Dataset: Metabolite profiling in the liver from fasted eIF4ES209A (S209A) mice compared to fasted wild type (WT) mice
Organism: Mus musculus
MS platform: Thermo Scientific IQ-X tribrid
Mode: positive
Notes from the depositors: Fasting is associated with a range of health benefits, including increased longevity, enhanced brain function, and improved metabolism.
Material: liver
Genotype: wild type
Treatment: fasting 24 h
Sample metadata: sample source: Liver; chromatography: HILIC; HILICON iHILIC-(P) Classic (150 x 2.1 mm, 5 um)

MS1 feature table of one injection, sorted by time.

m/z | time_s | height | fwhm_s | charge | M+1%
130.123 | 373 | 2.4e5 | 12 | - | -
242.125 | 373 | 1.6e5 | 9 | - | -
292.176 | 373 | 1.3e5 | 8 | - | -
567.191 | 373 | 1.2e5 | 6 | - | -
163.071 | 373 | 9.5e4 | 11 | - | -
187.108 | 373 | 8.5e4 | 69 | - | -
495.187 | 373 | 7.3e4 | 8 | - | -
313.176 | 373 | 6.1e4 | 52 | - | -
517.169 | 373 | 6.0e4 | 6 | - | -
142.086 | 373 | 5.7e4 | 26 | - | -
153.054 | 373 | 5.7e4 | 8 | - | -
221.113 | 373 | 4.3e4 | 12 | - | -
126.103 | 373 | 4.2e4 | 14 | - | -
138.066 | 373 | 3.9e4 | 15 | - | -
114.055 | 373 | 3.9e4 | 15 | - | -
125.071 | 374 | 2.6e5 | 20 | - | -
230.114 | 374 | 9.3e4 | 14 | - | -
171.089 | 374 | 8.1e4 | 17 | - | -
584.206 | 374 | 6.9e4 | 9 | - | -
221.096 | 374 | 6.1e4 | 9 | - | -
145.097 | 374 | 4.9e4 | 8 | - | -
168.077 | 374 | 4.1e4 | 15 | - | -
100.076 | 376 | 2.9e5 | 9 | - | -
267.137 | 376 | 1.6e5 | 8 | - | -
219.134 | 376 | 5.6e4 | 8 | - | -
127.050 | 376 | 4.1e4 | 15 | - | -
347.182 | 376 | 4.1e4 | 9 | - | -
204.087 | 377 | 4.2e5 | 12 | 1 | 6
457.112 | 377 | 3.2e5 | 11 | 1 | 21
262.111 | 377 | 3.0e5 | 9 | - | -
148.097 | 377 | 3.0e5 | 9 | - | -
152.071 | 377 | 2.7e5 | 8 | - | -
252.144 | 377 | 2.1e5 | 31 | - | -
222.097 | 377 | 1.8e5 | 11 | - | -
112.087 | 377 | 1.5e5 | 15 | - | -
128.071 | 377 | 1.1e5 | 68 | - | -
118.123 | 377 | 9.7e4 | 14 | - | -
245.107 | 377 | 6.8e4 | 17 | - | -
315.172 | 377 | 6.1e4 | 11 | - | -
170.101 | 377 | 5.8e4 | 15 | - | -
186.113 | 377 | 4.6e4 | 9 | - | -
168.102 | 377 | 4.6e4 | 6 | - | -
120.102 | 379 | 3.9e5 | 9 | - | -
123.044 | 379 | 2.9e5 | 6 | - | -
270.110 | 379 | 2.3e5 | 9 | - | -
122.071 | 379 | 1.1e5 | 15 | - | -
343.162 | 379 | 1.0e5 | 9 | - | -
125.090 | 379 | 7.2e4 | 75 | - | -
109.076 | 379 | 5.8e4 | 29 | - | -
383.167 | 379 | 4.8e4 | 8 | - | -
182.190 | 379 | 4.7e4 | 14 | - | -
72.539 | 380 | 3.2e5 | 8 | - | -
72.541 | 380 | 2.7e5 | 9 | - | -
304.139 | 380 | 2.5e5 | 8 | - | -
147.044 | 380 | 2.4e5 | 8 | - | -
119.049 | 380 | 1.8e5 | 8 | - | -
274.111 | 380 | 1.4e5 | 9 | - | -
344.134 | 380 | 1.4e5 | 9 | - | -
298.096 | 380 | 1.2e5 | 9 | - | -
151.042 | 380 | 8.5e4 | 9 | - | -
204.098 | 380 | 8.0e4 | 9 | - | -
274.129 | 380 | 6.6e4 | 15 | - | -
150.055 | 380 | 5.5e4 | 12 | - | -
291.464 | 380 | 4.8e4 | 6 | - | -
72.790 | 380 | 4.7e4 | 6 | - | -
315.158 | 380 | 4.4e4 | 12 | - | -
225.087 | 380 | 4.4e4 | 8 | - | -
224.128 | 380 | 4.1e4 | 15 | - | -
288.865 | 380 | 4.0e4 | 6 | - | -
72.791 | 380 | 4.0e4 | 8 | - | -
333.171 | 382 | 4.1e5 | 11 | 1 | 16
257.113 | 382 | 3.9e5 | 8 | 1 | 12
378.213 | 382 | 2.9e5 | 8 | 1 | 18
230.103 | 382 | 2.7e5 | 11 | - | -
331.162 | 382 | 2.3e5 | 9 | - | -
231.170 | 382 | 2.0e5 | 9 | - | -
182.072 | 382 | 1.5e5 | 6 | - | -
212.086 | 382 | 1.4e5 | 11 | - | -
87.351 | 382 | 9.5e4 | 9 | - | -
315.109 | 382 | 8.7e4 | 11 | - | -
636.309 | 382 | 8.6e4 | 11 | 2 | 50
370.102 | 382 | 7.8e4 | 8 | - | -
838.164 | 382 | 7.7e4 | 9 | - | -
513.219 | 382 | 5.4e4 | 6 | - | -
258.134 | 382 | 5.2e4 | 14 | - | -
809.149 | 382 | 4.9e4 | 9 | - | -
183.078 | 382 | 4.6e4 | 8 | - | -
409.178 | 382 | 4.5e4 | 6 | - | -
172.097 | 382 | 4.4e4 | 17 | - | -
236.113 | 382 | 4.1e4 | 8 | - | -
229.155 | 383 | 3.9e5 | 9 | 1 | 11
439.102 | 383 | 2.9e5 | 15 | 1 | 15
354.128 | 383 | 1.9e5 | 11 | - | -
126.091 | 383 | 1.5e5 | 6 | - | -
796.071 | 383 | 1.5e5 | 11 | 3 | 129
229.118 | 383 | 1.5e5 | 11 | - | -
376.197 | 383 | 1.4e5 | 9 | - | -
381.160 | 383 | 1.3e5 | 9 | - | -
120.066 | 383 | 1.2e5 | 74 | - | -
254.070 | 383 | 1.0e5 | 9 | - | -
122.086 | 383 | 8.1e4 | 8 | - | -
453.219 | 383 | 7.9e4 | 6 | - | -
402.189 | 383 | 7.7e4 | 8 | - | -
261.079 | 383 | 7.7e4 | 8 | - | -
84.081 | 383 | 7.1e4 | 8 | - | -
366.159 | 383 | 6.9e4 | 8 | - | -
155.154 | 383 | 5.6e4 | 9 | - | -
110.071 | 383 | 4.7e4 | 14 | - | -
320.171 | 385 | 2.1e5 | 8 | - | -
178.107 | 385 | 1.7e5 | 8 | - | -
306.155 | 385 | 1.4e5 | 6 | - | -
122.085 | 385 | 1.1e5 | 8 | - | -
121.966 | 385 | 6.7e4 | 29 | - | -
588.111 | 385 | 3.9e4 | 6 | - | -
261.144 | 387 | 2.9e5 | 6 | - | -
144.066 | 387 | 2.6e5 | 9 | - | -
304.176 | 387 | 1.4e5 | 6 | - | -
428.132 | 387 | 1.1e5 | 6 | - | -
302.087 | 388 | 3.0e5 | 11 | - | -
269.040 | 388 | 2.7e5 | 6 | - | -
547.182 | 388 | 2.6e5 | 5 | - | -
307.096 | 388 | 1.8e5 | 8 | - | -
176.128 | 388 | 1.4e5 | 5 | - | -
348.071 | 388 | 1.1e5 | 12 | - | -
193.082 | 390 | 2.3e5 | 11 | - | -
85.028 | 390 | 1.8e5 | 12 | - | -
240.054 | 391 | 4.2e5 | 12 | - | -
161.571 | 391 | 3.8e5 | 11 | - | -
162.656 | 391 | 3.6e5 | 11 | - | -
162.094 | 393 | 5.3e5 | 9 | - | -
162.132 | 393 | 4.5e5 | 11 | - | -
133.061 | 393 | 3.1e5 | 11 | - | -
275.135 | 394 | 1.1e5 | 12 | - | -
189.030 | 396 | 4.5e5 | 9 | - | -
166.053 | 396 | 4.1e5 | 12 | - | -
205.005 | 396 | 1.5e5 | 7 | - | -
333.090 | 396 | 1.4e5 | 6 | - | -
452.251 | 396 | 1.4e5 | 9 | - | -
264.108 | 397 | 3.7e5 | 7 | - | -
206.102 | 397 | 2.0e5 | 15 | - | -
261.108 | 397 | 1.4e5 | 7 | - | -
378.137 | 399 | 1.5e5 | 9 | - | -
344.091 | 399 | 1.2e5 | 6 | - | -
101.060 | 399 | 1.1e5 | 7 | - | -
117.074 | 399 | 1.0e5 | 9 | - | -
147.115 | 399 | 6.7e4 | 6 | - | -
240.108 | 399 | 5.6e4 | 18 | - | -
123.085 | 399 | 5.4e4 | 21 | - | -
758.570 | 399 | 4.4e4 | 39 | - | -
292.096 | 400 | 4.6e5 | 7 | - | -
129.070 | 400 | 2.9e5 | 4 | - | -
276.158 | 400 | 2.8e5 | 4 | - | -
260.197 | 400 | 2.3e5 | 9 | - | -
485.199 | 400 | 1.9e5 | 6 | - | -
537.155 | 400 | 1.9e5 | 6 | - | -
212.105 | 400 | 1.9e5 | 9 | - | -
208.170 | 400 | 1.8e5 | 63 | - | -
127.050 | 400 | 1.7e5 | 9 | - | -
270.112 | 400 | 1.5e5 | 6 | - | -
264.127 | 400 | 1.5e5 | 6 | - | -
275.124 | 400 | 1.4e5 | 9 | - | -
388.174 | 400 | 1.3e5 | 6 | - | -
189.123 | 400 | 1.2e5 | 9 | - | -
198.089 | 400 | 1.2e5 | 9 | - | -
166.097 | 400 | 1.2e5 | 21 | - | -
602.773 | 400 | 1.2e5 | 7 | 2 | 84
122.071 | 400 | 1.0e5 | 20 | - | -
218.114 | 400 | 9.8e4 | 9 | - | -
241.029 | 400 | 9.5e4 | 8 | - | -
80.049 | 400 | 9.1e4 | 7 | - | -
486.281 | 400 | 8.4e4 | 4 | - | -
320.171 | 400 | 8.2e4 | 10 | - | -
260.124 | 400 | 8.0e4 | 6 | - | -
289.177 | 400 | 7.8e4 | 18 | - | -
418.123 | 400 | 6.6e4 | 4 | - | -
353.220 | 400 | 6.5e4 | 21 | - | -
188.092 | 400 | 6.2e4 | 7 | - | -
105.068 | 400 | 6.2e4 | 9 | - | -
165.058 | 400 | 5.7e4 | 6 | - | -
291.164 | 400 | 5.7e4 | 12 | - | -
226.144 | 400 | 5.4e4 | 20 | - | -
310.202 | 400 | 5.3e4 | 17 | - | -
806.568 | 400 | 5.1e4 | 9 | - | -
212.118 | 400 | 4.7e4 | 21 | - | -
139.050 | 400 | 4.3e4 | 18 | - | -
194.085 | 402 | 5.4e5 | 21 | - | -
298.142 | 402 | 4.7e5 | 6 | - | -
369.214 | 402 | 4.4e5 | 9 | 1 | 28
102.128 | 402 | 4.0e5 | 44 | - | -
83.060 | 402 | 3.4e5 | 8 | - | -
226.180 | 402 | 3.0e5 | 23 | - | -
342.132 | 402 | 2.5e5 | 9 | - | -
250.051 | 402 | 2.5e5 | 27 | - | -
207.124 | 402 | 2.5e5 | 23 | - | -
204.123 | 402 | 2.1e5 | 20 | - | -
471.185 | 402 | 2.0e5 | 8 | - | -
220.118 | 402 | 2.0e5 | 6 | - | -
402.148 | 402 | 1.6e5 | 6 | - | -
185.627 | 402 | 1.5e5 | 18 | 2 | 22
309.130 | 402 | 1.4e5 | 9 | - | -
